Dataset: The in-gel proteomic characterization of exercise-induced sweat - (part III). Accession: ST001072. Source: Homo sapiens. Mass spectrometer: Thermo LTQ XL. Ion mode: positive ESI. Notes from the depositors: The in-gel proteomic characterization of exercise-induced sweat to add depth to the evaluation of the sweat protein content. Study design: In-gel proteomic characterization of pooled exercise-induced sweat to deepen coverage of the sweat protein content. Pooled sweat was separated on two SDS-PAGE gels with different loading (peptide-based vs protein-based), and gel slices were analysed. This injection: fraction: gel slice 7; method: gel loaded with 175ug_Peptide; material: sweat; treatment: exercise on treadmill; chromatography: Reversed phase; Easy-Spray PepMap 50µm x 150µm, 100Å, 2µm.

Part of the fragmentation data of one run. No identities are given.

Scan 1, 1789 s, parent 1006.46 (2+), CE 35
985.04   999 / 988.62   346 / 987.60   341 / 985.67   320 / 978.83   218 / 976.13   209 / 1514.77   206 / 891.93   137 / 977.34   109 / 927.48   107 / 969.38   95 / 959.45   90 / 1152.02   90 / 521.19   84 / 953.01   83 / 970.14   75 / 960.34   72 / 962.65   72 / 915.14   70 / 989.51   69 / 947.03   67 / 1428.06   65 / 961.76   62 / 799.50   62 / 750.88   61 / 970.78   57 / 963.34   57 / 1297.05   56

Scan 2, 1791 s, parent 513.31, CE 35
495.05   999 / 496.35   522 / 453.35   179 / 418.99   149 / 175.13   131 / 492.88   129 / 476.97   129 / 311.19   125 / 268.01   108 / 494.15   100 / 479.20   96 / 339.21   92 / 450.88   83 / 468.95   83 / 399.03   76 / 512.94   76 / 477.99   61 / 467.01   57 / 484.98   57 / 416.50   54 / 467.96   49 / 469.93   46 / 480.89   45 / 471.21   42 / 415.11   38 / 455.05   35 / 356.32   35 / 421.87   33

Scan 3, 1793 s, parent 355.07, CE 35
266.94   999 / 336.87   646 / 284.96   103 / 311.03   67 / 337.98   66 / 354.88   47 / 335.36   47 / 261.09   45 / 339.12   44 / 319.07   41 / 327.09   41 / 313.84   39 / 308.94   34 / 309.95   28 / 320.11   25 / 256.92   22 / 312.16   22 / 318.41   22 / 329.13   21 / 269.07   20

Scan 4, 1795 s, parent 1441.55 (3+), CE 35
1414.44   999 / 1355.86   245 / 1301.87   202 / 1247.45   146 / 1865.32   78 / 1203.76   71 / 1408.87   69 / 1300.99   60 / 1248.06   59 / 1864.10   53 / 1403.23   50 / 1321.66   49 / 513.51   47 / 1415.28   44 / 1349.82   44 / 1401.43   38 / 1405.56   37 / 1397.27   34 / 1394.97   28 / 1295.72   24 / 1777.21   22 / 1423.81   22 / 1328.03   21 / 1915.54   20

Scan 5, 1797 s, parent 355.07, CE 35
267.05   999 / 336.99   640 / 284.80   162 / 336.27   99 / 311.10   77 / 338.00   69 / 318.92   67 / 354.97   61 / 310.36   48 / 339.19   40 / 313.86   37 / 309.16   30 / 334.95   30 / 327.01   27 / 260.96   24 / 283.22   21

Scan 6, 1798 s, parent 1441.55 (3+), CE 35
1414.58   999 / 1301.77   442 / 1355.84   224 / 1247.78   97 / 1377.58   94 / 1423.01   89 / 1344.41   73 / 1387.10   56 / 1864.72   55 / 1321.84   54 / 1343.80   53 / 1290.98   50 / 1306.54   37 / 1718.09   37 / 1351.10   32 / 1423.71   30 / 1157.42   27 / 513.51   27 / 1413.89   26 / 832.42   24 / 1397.52   22 / 1204.08   22 / 1111.19   22 / 1208.86   22 / 1404.83   22 / 1396.25   21 / 420.21   20 / 1549.74   20

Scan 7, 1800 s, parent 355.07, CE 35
266.96   999 / 336.98   657 / 285.05   84 / 311.01   81 / 336.19   76 / 354.85   62 / 327.11   61 / 337.99   37 / 309.12   34 / 339.05   33 / 261.12   32 / 319.13   29 / 312.87   26 / 297.54   23 / 335.05   22 / 282.96   22 / 312.00   21 / 296.58   21 / 284.32   21

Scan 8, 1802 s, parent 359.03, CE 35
341.07   999 / 340.45   515 / 358.72   143 / 315.11   98 / 331.04   91 / 323.17   90 / 342.09   87 / 338.90   87 / 264.95   63 / 288.06   56 / 245.19   56 / 314.21   49 / 227.04   44 / 312.96   44 / 327.04   42 / 269.27   40 / 174.91   35 / 270.08   35 / 300.62   32 / 329.02   31 / 326.14   30 / 324.30   28 / 287.04   27 / 322.16   26 / 296.29   23 / 267.15   23 / 317.71   23 / 241.08   23

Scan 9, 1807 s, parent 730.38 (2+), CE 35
712.25   999 / 711.55   670 / 615.98   502 / 713.14   425 / 876.46   372 / 1161.61   329 / 975.58   305 / 709.82   276 / 1046.58   247 / 693.79   246 / 694.52   220 / 584.20   210 / 645.37   202 / 683.76   186 / 646.16   176 / 700.19   153 / 674.16   151 / 685.94   144 / 721.34   143 / 976.59   137 / 635.93   136 / 593.87   134 / 414.22   123 / 877.56   121 / 632.42   121 / 1256.69   120 / 747.44   119 / 636.97   115

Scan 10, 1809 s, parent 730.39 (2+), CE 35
712.02   999 / 645.72   377 / 713.20   373 / 876.41   313 / 615.86   305 / 694.01   268 / 1161.52   243 / 584.38   186 / 975.49   185 / 683.96   156 / 709.83   156 / 632.22   104 / 1046.60   102 / 593.98   101 / 1256.63   99 / 414.24   90 / 711.22   90 / 1070.54   87 / 747.41   86 / 658.21   83 / 666.04   83 / 693.21   82 / 673.94   82 / 695.11   74 / 390.34   72 / 1162.54   69 / 485.40   68 / 636.09   67

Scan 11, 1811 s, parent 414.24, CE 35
396.20   999 / 395.54   324 / 397.05   251 / 378.09   191 / 373.03   142 / 327.03   105 / 244.07   104 / 226.09   102 / 299.30   92 / 370.85   91 / 413.99   76 / 370.14   70 / 329.22   68 / 369.39   67 / 352.18   59 / 301.06   56 / 342.19   55 / 393.95   51 / 320.12   49 / 386.16   49 / 379.18   48 / 280.23   47 / 372.25   41 / 129.13   41 / 368.00   31 / 354.19   30 / 399.03   29 / 324.15   28

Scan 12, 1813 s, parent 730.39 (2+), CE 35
712.07   999 / 712.93   490 / 711.42   361 / 615.92   347 / 1161.65   331 / 693.67   286 / 709.96   270 / 645.39   265 / 584.40   215 / 876.38   209 / 683.81   196 / 686.01   189 / 633.67   173 / 1046.56   149 / 632.60   141 / 635.81   130 / 975.61   109 / 694.37   105 / 485.40   100 / 617.03   97 / 747.33   95 / 666.34   93 / 673.72   92 / 1162.79   90 / 697.76   90 / 414.38   86 / 636.93   84 / 674.47   84

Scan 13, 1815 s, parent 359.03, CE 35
340.91   999 / 341.96   90 / 338.97   70 / 314.79   64 / 317.88   59 / 358.94   56 / 323.15   55 / 270.11   53 / 245.25   42 / 265.01   38 / 324.24   37 / 246.12   37 / 315.71   31 / 313.31   30 / 228.20   28 / 331.07   27 / 327.20   27 / 175.19   26 / 330.31   22 / 286.49   22 / 268.91   21 / 322.40   20

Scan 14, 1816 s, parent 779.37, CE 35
760.94   999 / 761.82   488 / 665.03   427 / 762.53   372 / 664.30   202 / 751.31   198 / 666.28   198 / 732.98   195 / 760.15   192 / 551.16   182 / 743.26   179 / 742.63   152 / 734.95   145 / 480.34   138 / 758.85   135 / 646.80   128 / 642.96   111 / 741.26   104 / 748.91   78 / 734.12   78 / 744.42   76 / 769.51   68 / 715.81   64 / 717.26   63 / 606.54   62 / 609.34   61 / 716.51   58 / 740.63   57

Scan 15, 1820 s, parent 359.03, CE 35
341.07   999 / 340.42   509 / 315.01   143 / 358.94   120 / 245.20   118 / 341.99   94 / 323.08   86 / 264.99   73 / 339.00   65 / 175.01   64 / 329.86   63 / 331.07   61 / 327.08   44 / 298.87   43 / 269.26   41 / 229.06   40 / 270.11   40 / 324.10   35 / 314.11   34 / 312.49   33 / 288.21   32 / 287.07   32 / 227.12   32 / 286.30   32 / 271.12   30 / 317.97   28 / 338.19   26 / 201.00   25

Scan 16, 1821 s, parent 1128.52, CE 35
513.49   999 / 1110.62   920 / 1109.98   388 / 999.89   176 / 1114.41   168 / 1100.80   167 / 1013.78   166 / 1058.60   157 / 1103.43   126 / 1084.48   114 / 1089.64   114 / 1044.83   105 / 1111.42   101 / 968.08   97 / 805.15   94 / 864.85   92 / 1092.33   78 / 885.76   76 / 1016.72   75 / 971.64   74 / 1091.69   74 / 1053.71   72 / 1069.87   70 / 1014.71   68 / 918.53   67 / 913.31   64 / 1077.57   62 / 730.15   60

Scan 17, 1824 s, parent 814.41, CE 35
513.42   999 / 796.03   645 / 699.91   388 / 778.03   281 / 794.05   93 / 754.84   90 / 767.51   89 / 769.93   88 / 795.02   74 / 797.14   70 / 777.08   63 / 768.61   54 / 802.24   50 / 628.40   48 / 700.98   48 / 733.77   47 / 698.62   45 / 763.51   42 / 740.77   41 / 779.02   41 / 749.78   40 / 783.66   40 / 710.51   39 / 792.39   39 / 753.31   34 / 775.96   33 / 755.84   32 / 752.16   32

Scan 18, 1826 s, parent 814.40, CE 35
513.48   999 / 795.82   538 / 699.85   292 / 796.72   248 / 778.05   211 / 794.71   115 / 767.64   108 / 700.77   85 / 775.71   85 / 650.35   83 / 754.24   78 / 793.73   75 / 784.23   73 / 720.88   62 / 791.95   54 / 742.04   52 / 768.99   52 / 719.77   51 / 678.04   46 / 628.37   42 / 512.35   42 / 726.03   42 / 745.27   40 / 755.16   38 / 797.68   38 / 730.30   38 / 814.79   36 / 756.21   35

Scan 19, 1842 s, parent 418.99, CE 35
401.04   999 / 400.20   337 / 324.87   124 / 383.08   105 / 375.09   100 / 418.85   95 / 399.01   67 / 402.71   65 / 331.01   62 / 401.90   53 / 382.13   52 / 390.06   51 / 374.05   46 / 389.06   43 / 377.79   42 / 391.12   42 / 403.32   41 / 282.71   39 / 356.97   37 / 344.41   31 / 330.08   31 / 303.04   31 / 338.67   31 / 304.98   29 / 359.26   28 / 349.16   27 / 372.98   26 / 329.29   24

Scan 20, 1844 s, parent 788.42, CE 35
770.27   999 / 769.54   704 / 751.87   462 / 771.28   365 / 674.03   311 / 752.91   215 / 750.12   153 / 258.04   145 / 673.37   141 / 767.64   133 / 768.46   133 / 652.09   127 / 725.07   120 / 741.71   113 / 742.76   113 / 674.94   102 / 692.00   95 / 660.11   94 / 728.99   92 / 498.24   80 / 726.52   80 / 428.12   79 / 697.88   75 / 514.39   75 / 715.02   73 / 764.17   73 / 694.72   72 / 744.30   69

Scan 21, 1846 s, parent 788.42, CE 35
770.06   999 / 673.91   628 / 751.86   305 / 741.85   238 / 770.86   201 / 415.16   162 / 768.04   161 / 771.48   148 / 769.05   141 / 717.21   128 / 428.03   117 / 675.02   116 / 743.40   116 / 728.26   115 / 694.40   80 / 714.42   72 / 716.05   70 / 758.27   69 / 701.58   69 / 693.43   68 / 749.68   65 / 730.03   62 / 356.93   61 / 634.54   58 / 744.07   56 / 668.93   55 / 514.34   53 / 748.02   53

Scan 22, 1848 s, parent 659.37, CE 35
401.33   999 / 640.93   742 / 641.80   259 / 623.17   206 / 615.28   197 / 372.07   165 / 597.27   137 / 544.94   96 / 638.99   85 / 366.36   67 / 640.24   64 / 612.78   61 / 522.61   56 / 384.44   54 / 516.33   53 / 564.87   52 / 621.20   52 / 599.60   47 / 598.54   45 / 271.22   43 / 638.20   34 / 572.95   34 / 595.85   32 / 563.18   31 / 499.27   31 / 622.21   31 / 545.99   30 / 485.18   30

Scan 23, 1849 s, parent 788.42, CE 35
769.91   999 / 751.96   378 / 770.79   360 / 673.99   298 / 767.72   226 / 741.92   181 / 752.85   153 / 744.00   151 / 768.86   143 / 415.08   127 / 614.43   118 / 498.20   112 / 344.20   112 / 357.11   109 / 675.02   108 / 428.20   101 / 732.27   93 / 651.90   93 / 742.82   86 / 749.67   84 / 258.04   81 / 771.50   80 / 729.09   78 / 661.84   73 / 659.95   67 / 708.23   65 / 653.03   64 / 569.44   62

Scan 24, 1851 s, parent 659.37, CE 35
401.31   999 / 641.54   406 / 640.75   282 / 615.31   169 / 372.13   160 / 597.41   141 / 544.94   89 / 622.80   82 / 366.41   71 / 623.51   49 / 343.92   48 / 638.98   45 / 271.20   44 / 516.24   41 / 485.31   40 / 384.33   36 / 565.07   32 / 617.30   30 / 499.47   30 / 612.97   29 / 599.66   28 / 371.34   25 / 565.87   24 / 481.24   23 / 586.95   22 / 288.13   22 / 241.01   21

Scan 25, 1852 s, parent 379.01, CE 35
361.06   999 / 360.30   720 / 335.04   164 / 350.85   122 / 362.08   111 / 378.69   104 / 358.99   101 / 334.16   79 / 337.93   74 / 342.88   72 / 333.05   71 / 285.03   61 / 282.79   53 / 284.32   47 / 265.18   46 / 369.89   44 / 350.01   42 / 337.27   42 / 349.26   41 / 266.42   41 / 342.10   38 / 287.96   37 / 316.10   36 / 293.03   34 / 321.06   34 / 318.92   33 / 307.11   32 / 288.93   30

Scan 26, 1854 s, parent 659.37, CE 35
401.32   999 / 641.20   513 / 372.15   178 / 597.47   163 / 615.40   153 / 623.18   143 / 640.22   78 / 544.89   78 / 366.29   68 / 271.14   67 / 484.93   46 / 371.50   45 / 613.07   45 / 564.90   43 / 639.02   43 / 516.23   42 / 499.35   39 / 384.31   35 / 288.22   33 / 642.21   31 / 344.03   30 / 523.14   29 / 620.49   27 / 649.73   24 / 498.32   23 / 599.20   22 / 621.19   22 / 614.20   22

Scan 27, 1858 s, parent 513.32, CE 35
495.09   999 / 496.14   603 / 494.45   267 / 476.99   173 / 493.00   133 / 453.18   120 / 419.06   115 / 175.14   113 / 268.01   105 / 339.39   100 / 469.20   91 / 399.12   76 / 478.14   71 / 311.20   68 / 479.29   68 / 455.05   67 / 466.81   64 / 468.50   61 / 419.88   60 / 451.02   52 / 503.18   47 / 440.96   47 / 471.98   39 / 417.18   38 / 356.31   36 / 433.05   35 / 338.66   35 / 439.06   33

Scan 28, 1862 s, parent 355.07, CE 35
267.04   999 / 337.03   621 / 336.30   170 / 310.99   97 / 285.11   95 / 337.94   69 / 326.87   56 / 284.43   55 / 354.99   47 / 319.02   39 / 339.10   37 / 308.44   36 / 312.13   34 / 310.26   34 / 261.05   31 / 335.21   31 / 240.97   28 / 297.08   27 / 263.98   24 / 275.25   22 / 283.21   21 / 313.04   21 / 313.98   20

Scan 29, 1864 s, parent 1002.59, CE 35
913.47   999 / 895.34   840 / 984.47   473 / 800.41   439 / 877.46   409 / 782.30   302 / 764.37   289 / 796.33   176 / 814.43   152 / 983.55   134 / 887.94   130 / 729.42   92 / 514.57   83 / 971.81   83 / 783.33   79 / 747.30   75 / 966.48   75 / 885.38   75 / 597.47   74 / 749.37   66 / 985.63   64 / 965.72   64 / 697.40   63 / 859.85   58 / 969.78   57 / 746.41   56 / 982.12   53 / 701.38   52

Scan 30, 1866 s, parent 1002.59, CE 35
913.43   999 / 895.41   769 / 800.42   515 / 877.46   387 / 782.38   385 / 796.30   245 / 814.53   199 / 984.65   184 / 764.30   181 / 983.90   167 / 966.56   124 / 683.39   95 / 778.24   83 / 729.49   78 / 749.36   78 / 697.29   73 / 868.42   66 / 896.64   65 / 885.24   59 / 783.40   58 / 767.59   55 / 665.11   54 / 765.01   53 / 579.27   51 / 887.98   49 / 958.65   48 / 867.48   44 / 785.47   42
